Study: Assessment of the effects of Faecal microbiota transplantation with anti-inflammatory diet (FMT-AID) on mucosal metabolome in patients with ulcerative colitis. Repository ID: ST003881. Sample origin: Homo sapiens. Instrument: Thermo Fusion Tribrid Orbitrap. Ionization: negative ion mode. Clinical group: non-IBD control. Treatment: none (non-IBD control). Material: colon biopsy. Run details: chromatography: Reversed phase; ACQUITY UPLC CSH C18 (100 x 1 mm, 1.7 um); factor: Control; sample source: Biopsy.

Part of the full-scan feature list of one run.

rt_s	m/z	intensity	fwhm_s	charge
111	254.981	7.1e3	20	-
111	166.051	6.6e3	20	-
113	154.898	9.9e4	23	-
113	369.924	4.4e4	12	-
113	195.817	2.7e4	57	-
113	355.055	2.6e4	11	-
113	301.021	2.5e4	18	-
113	280.037	2.3e4	12	-
113	195.806	2.2e4	18	-
113	96.922	2.0e4	21	-
113	150.887	1.6e4	18	-
113	210.017	1.5e4	11	-
113	152.884	1.5e4	21	-
113	336.998	1.5e4	11	-
113	264.137	1.3e4	14	-
113	407.898	1.1e4	18	-
113	295.094	9.7e3	7	-
113	307.061	8.8e3	9	-
113	231.999	8.3e3	11	-
113	124.991	8.0e3	14	-
114	164.012	6.1e4	12	-
114	367.927	5.3e4	14	-
114	403.904	3.6e4	23	-
114	154.919	3.3e4	27	-
114	226.012	3.2e4	16	-
114	197.814	3.1e4	27	-
114	405.901	3.1e4	21	-
114	197.803	2.9e4	23	-
114	174.887	2.8e4	30	-
114	377.956	2.6e4	18	-
114	279.030	2.1e4	16	-
114	166.009	1.9e4	12	-
114	128.038	1.6e4	11	-
114	347.027	1.5e4	18	-
114	128.019	1.4e4	14	-
114	128.051	1.3e4	12	-
114	199.873	1.2e4	27	-
114	279.051	1.1e4	9	-
114	237.936	1.1e4	9	-
114	156.916	1.0e4	21	-
114	303.018	9.7e3	9	-
114	216.889	8.1e3	18	-
114	164.035	8.0e3	12	-
114	195.820	7.8e3	16	-
114	158.847	7.8e3	23	-
114	224.883	7.7e3	14	-
116	290.874	8.9e4	16	-
116	173.539	2.5e4	41	-
116	195.816	2.4e4	20	-
116	187.874	2.0e4	30	-
116	443.679	1.9e4	9	-
116	358.980	1.2e4	9	-
116	247.994	1.1e4	12	-
116	158.893	1.1e4	16	-
116	249.962	1.0e4	11	-
116	137.899	7.9e3	32	-
116	180.860	6.8e3	14	-
118	288.877	9.3e4	16	-
118	160.061	6.6e4	14	-
118	292.871	3.0e4	16	-
118	441.681	2.8e4	11	-
118	439.684	2.7e4	9	-
118	247.965	2.7e4	14	-
118	238.025	2.4e4	14	-
118	257.993	2.0e4	18	-
118	310.102	1.6e4	12	-
118	252.900	1.6e4	16	-
118	277.770	1.5e4	34	-
118	199.900	1.4e4	36	-
118	262.929	1.3e4	12	-
118	437.688	1.1e4	7	-
118	222.886	9.8e3	27	-
118	247.985	9.5e3	11	-
118	254.897	9.4e3	14	-
118	172.868	8.9e3	28	-
120	197.902	4.5e4	36	-
120	104.954	4.5e4	32	-
120	163.847	4.3e4	32	-
120	611.145	4.0e4	14	1
120	177.845	3.7e4	36	-
120	203.844	3.1e4	34	-
120	386.086	2.9e4	27	-
120	179.842	2.8e4	20	-
120	181.837	1.3e4	43	-
120	388.083	9.6e3	16	-
120	272.958	9.2e3	14	-
120	176.884	8.7e3	21	-
122	220.855	8.4e4	12	-
122	166.924	4.9e4	34	-
122	135.902	2.5e4	44	-
122	219.863	1.5e4	30	-
122	231.871	8.7e3	12	-
123	217.866	9.4e4	32	-
123	222.811	9.2e4	11	-
123	185.875	6.3e4	12	1
123	275.845	5.1e4	11	-
123	277.842	4.8e4	11	-
123	275.880	2.9e4	20	-
123	253.827	2.8e4	12	-
123	216.822	2.2e4	9	-
123	219.857	2.2e4	11	-
123	184.879	1.8e4	12	-
123	279.839	1.7e4	7	-
123	189.871	1.5e4	30	-
123	211.049	1.4e4	11	-
123	285.874	1.0e4	7	-
123	173.093	8.8e3	23	-
123	157.087	7.0e3	16	-
125	228.846	7.4e4	11	-
125	208.985	6.5e4	21	-
125	244.858	6.2e4	11	-
125	219.845	5.8e4	14	-
125	265.851	4.9e4	32	-
125	246.855	4.7e4	7	-
125	230.843	4.6e4	11	-
125	241.824	3.7e4	9	-
125	267.848	3.6e4	32	-
125	172.962	3.2e4	14	-
125	90.994	3.2e4	16	-
125	231.881	3.1e4	12	-
125	256.822	3.0e4	11	-
125	258.819	2.8e4	12	-
125	341.850	2.6e4	9	-
125	187.003	2.6e4	23	-
125	339.853	2.3e4	9	-
125	229.874	2.2e4	21	-
125	315.834	2.1e4	14	-
125	232.915	2.1e4	20	-
125	200.851	2.0e4	9	-
125	229.882	2.0e4	7	-
125	243.821	1.9e4	9	-
125	233.878	1.9e4	12	-
125	271.057	1.9e4	28	-
125	89.034	1.7e4	11	-
125	243.862	1.7e4	7	-
125	261.813	1.7e4	14	-
125	349.882	1.4e4	7	-
125	174.959	1.3e4	9	-
125	140.994	1.1e4	16	-
125	277.877	1.0e4	9	-
125	213.873	1.0e4	28	-
125	234.933	7.6e3	9	-
125	289.937	6.6e3	14	-
127	278.829	8.9e4	9	-
127	280.826	6.3e4	9	-
127	277.861	5.1e4	7	-
127	279.858	4.8e4	7	-
127	301.826	3.2e4	7	-
127	241.884	3.1e4	9	-
127	263.852	2.7e4	11	-
127	299.829	2.6e4	9	-
127	176.875	2.5e4	11	-
127	243.881	2.3e4	7	-
127	408.068	2.2e4	21	-
127	183.848	1.9e4	11	-
127	317.831	1.6e4	11	-
127	238.875	1.5e4	9	-
127	163.897	1.2e4	14	-
127	185.845	1.2e4	11	-
127	210.880	1.2e4	7	-
127	175.072	1.1e4	14	-
129	275.018	8.1e4	112	-
129	174.978	4.6e4	11	-
129	242.007	3.9e4	11	-
129	221.078	1.9e4	14	-
129	176.975	1.6e4	9	-
129	251.913	1.2e4	7	-
129	236.969	1.2e4	9	-
129	189.000	1.1e4	16	-
129	208.935	8.9e3	27	-
129	251.853	8.8e3	7	-
130	73.029	1.1e5	11	-
130	99.009	4.3e4	28	-
130	151.029	4.2e4	18	-
130	91.013	3.4e4	9	-
130	200.972	3.1e4	11	-
130	151.046	3.0e4	11	-
130	261.942	2.4e4	11	-
130	210.982	2.3e4	20	-
130	237.995	2.2e4	20	-
130	206.989	2.1e4	11	-
130	151.040	1.7e4	39	-
130	151.021	1.6e4	16	-
130	152.035	1.4e4	60	-
130	255.012	1.2e4	9	-
130	236.978	1.1e4	9	-
130	246.977	1.0e4	7	-
130	132.030	9.5e3	23	-
130	256.937	8.1e3	7	-
130	142.925	8.0e3	18	-
130	80.917	8.0e3	18	-
132	71.014	6.3e4	27	-
132	185.007	5.7e4	12	-
132	188.056	5.3e4	16	-
132	291.035	3.9e4	11	-
132	269.053	3.4e4	11	-
132	247.094	3.3e4	14	-
132	151.005	2.9e4	16	-
132	236.929	1.3e4	30	-
132	212.981	1.1e4	21	-
